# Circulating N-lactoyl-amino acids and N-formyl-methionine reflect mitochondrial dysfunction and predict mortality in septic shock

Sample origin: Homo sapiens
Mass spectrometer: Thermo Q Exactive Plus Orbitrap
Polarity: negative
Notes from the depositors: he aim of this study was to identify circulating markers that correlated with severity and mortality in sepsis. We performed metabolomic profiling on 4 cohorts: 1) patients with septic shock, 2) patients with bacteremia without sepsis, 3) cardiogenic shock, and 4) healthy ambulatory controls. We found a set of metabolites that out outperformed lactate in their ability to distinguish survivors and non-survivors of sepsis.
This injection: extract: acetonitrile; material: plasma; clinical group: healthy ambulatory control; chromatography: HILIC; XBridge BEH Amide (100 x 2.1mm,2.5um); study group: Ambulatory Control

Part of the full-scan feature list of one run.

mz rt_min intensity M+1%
838.544 6.19 2.0e5 -
117.259 6.19 1.9e5 -
386.777 6.19 1.9e5 -
371.015 6.19 1.8e5 -
82.114 6.19 1.7e5 -
809.524 6.19 1.6e5 -
101.011 6.19 1.1e5 -
70.340 6.21 8.5e5 -
791.982 6.21 8.4e5 -
862.002 6.21 6.9e5 -
832.983 6.21 6.1e5 59
594.990 6.21 5.6e5 56
698.500 6.21 5.3e5 -
534.016 6.21 5.2e5 -
669.479 6.21 5.0e5 -
721.959 6.21 4.6e5 -
920.044 6.21 4.2e5 -
792.483 6.21 4.0e5 -
686.017 6.21 3.8e5 -
885.964 6.21 3.8e5 -
106.986 6.21 3.7e5 -
96.759 6.21 3.4e5 -
710.481 6.21 3.4e5 83
903.507 6.21 3.4e5 124
802.954 6.21 3.3e5 -
955.987 6.21 3.2e5 -
897.508 6.21 2.6e5 -
512.987 6.21 2.5e5 -
821.503 6.21 2.3e5 -
289.012 6.21 2.0e5 -
221.067 6.21 1.8e5 -
215.010 6.21 1.7e5 -
354.016 6.21 1.5e5 -
70.451 6.21 1.4e5 -
126.017 6.21 1.4e5 -
680.958 6.23 8.7e5 24
778.991 6.23 8.5e5 -
768.021 6.23 7.1e5 -
657.498 6.23 6.9e5 -
616.497 6.23 6.6e5 -
727.019 6.23 5.4e5 -
553.989 6.23 5.1e5 -
739.501 6.23 4.5e5 -
81.991 6.23 4.4e5 -
838.042 6.23 4.2e5 -
635.992 6.23 4.1e5 -
914.986 6.23 4.0e5 -
780.502 6.23 3.9e5 -
155.033 6.23 3.8e5 -
944.007 6.23 3.4e5 -
770.977 6.23 2.6e5 -
673.028 6.23 2.4e5 -
884.956 6.23 2.3e5 -
442.993 6.23 2.2e5 -
691.193 6.23 1.5e5 -
720.950 6.23 1.3e5 -
647.972 6.25 4.3e5 -
688.973 6.25 4.2e5 -
587.476 6.25 2.3e5 -
113.024 6.25 1.5e5 -
413.170 6.27 5.8e5 -
238.994 6.27 2.5e5 -
763.463 6.27 2.1e5 -
565.969 6.27 2.0e5 -
450.980 6.29 8.0e5 -
286.974 6.29 6.7e5 -
368.977 6.29 6.2e5 -
516.952 6.29 1.6e5 -
222.062 6.30 8.5e5 -
215.033 6.30 8.3e5 -
131.046 6.30 7.8e5 -
118.051 6.30 6.0e5 -
87.009 6.30 5.3e5 -
182.032 6.30 4.9e5 -
191.056 6.30 4.6e5 -
85.005 6.30 3.6e5 -
663.047 6.30 2.9e5 -
217.030 6.30 2.5e5 -
76.970 6.30 2.1e5 -
131.035 6.30 1.9e5 -
84.009 6.30 1.8e5 -
127.051 6.30 1.3e5 -
72.009 6.30 9.9e4 -
90.028 6.30 8.2e4 -
103.022 6.30 6.6e4 -
181.072 6.30 6.3e4 -
581.044 6.32 7.7e5 32
131.083 6.32 6.2e5 -
166.984 6.32 5.4e5 -
395.056 6.32 3.9e5 17
347.003 6.32 3.2e5 -
539.033 6.32 2.8e5 -
457.031 6.32 2.7e5 -
160.061 6.32 2.6e5 -
128.035 6.32 2.2e5 -
515.098 6.32 2.1e5 -
102.056 6.32 1.8e5 -
268.086 6.32 1.8e5 -
293.176 6.32 1.8e5 -
203.067 6.32 1.5e5 -
227.104 6.32 1.3e5 -
227.005 6.32 1.3e5 -
71.014 6.32 1.3e5 -
368.986 6.32 1.2e5 -
113.036 6.32 1.2e5 -
523.002 6.32 1.1e5 -
111.020 6.32 7.7e4 -
515.015 6.32 7.2e4 -
388.018 6.32 4.8e4 -
671.077 6.34 8.8e5 51
693.059 6.34 7.7e5 46
132.030 6.34 6.8e5 -
261.073 6.34 4.7e5 -
431.023 6.34 3.8e5 -
135.027 6.34 3.4e5 -
117.016 6.34 2.8e5 -
351.009 6.34 2.6e5 -
190.036 6.34 2.5e5 -
201.026 6.34 2.1e5 -
733.051 6.34 2.1e5 -
621.037 6.34 1.9e5 -
78.265 6.34 1.7e5 -
158.939 6.34 1.7e5 -
247.094 6.34 1.6e5 -
175.072 6.34 1.6e5 -
687.008 6.34 1.2e5 -
775.062 6.34 9.1e4 -
122.025 6.34 8.4e4 -
769.011 6.34 7.9e4 -
96.970 6.34 7.3e4 -
177.040 6.34 5.7e4 -
389.126 6.36 1.8e5 -
176.044 6.36 1.5e5 -
103.004 6.36 9.2e4 -
628.967 6.36 5.9e4 -
91.030 6.38 2.3e5 -
396.115 6.38 1.5e5 -
188.939 6.38 1.2e5 -
112.986 6.38 9.2e4 -
105.047 6.38 5.7e4 -
204.971 6.40 7.5e5 4
112.937 6.40 5.9e5 -
164.978 6.40 2.6e5 -
516.952 6.40 1.4e5 -
144.976 6.40 1.3e5 -
80.012 6.40 1.1e5 -
162.960 6.40 9.3e4 -
141.033 6.40 5.2e4 -
638.947 6.40 4.5e4 -
110.036 6.40 3.2e4 -
92.035 6.42 8.5e5 -
100.986 6.42 8.0e5 -
270.943 6.42 2.4e5 -
434.949 6.42 2.2e5 -
352.946 6.42 1.9e5 -
182.989 6.42 1.3e5 -
310.935 6.42 1.0e5 -
392.938 6.42 9.8e4 -
458.910 6.42 8.7e4 -
130.087 6.42 8.1e4 -
622.916 6.42 6.5e4 -
183.016 6.42 6.0e4 -
196.983 6.42 5.9e4 -
174.955 6.42 5.8e4 -
228.932 6.42 5.5e4 -
507.927 6.42 4.5e4 -
134.047 6.42 4.0e4 -
138.999 6.42 3.9e4 -
498.902 6.42 3.5e4 -
189.048 6.42 3.5e4 -
416.899 6.42 3.4e4 -
548.929 6.42 3.4e4 -
233.078 6.44 6.9e5 6
215.067 6.44 5.1e5 8
255.060 6.44 2.6e5 -
255.048 6.44 1.7e5 -
435.152 6.44 1.2e5 -
474.941 6.44 8.8e4 -
277.042 6.44 8.2e4 -
87.020 6.44 5.1e4 -
507.215 6.44 3.9e4 -
288.998 6.44 3.6e4 -
242.985 6.44 3.6e4 -
369.980 6.44 3.5e4 -
166.044 6.44 3.3e4 -
353.149 6.46 7.8e5 -
185.076 6.46 5.1e5 -
508.219 6.46 2.4e5 -
416.145 6.46 2.3e5 -
229.094 6.46 2.3e5 -
178.072 6.46 1.2e5 -
285.989 6.46 1.2e5 -
352.146 6.46 1.0e5 -
335.139 6.46 9.1e4 -
171.041 6.46 8.1e4 -
556.944 6.46 6.9e4 -
123.048 6.46 6.8e4 -
540.913 6.46 6.5e4 -
149.055 6.46 6.3e4 -
325.114 6.46 6.0e4 -
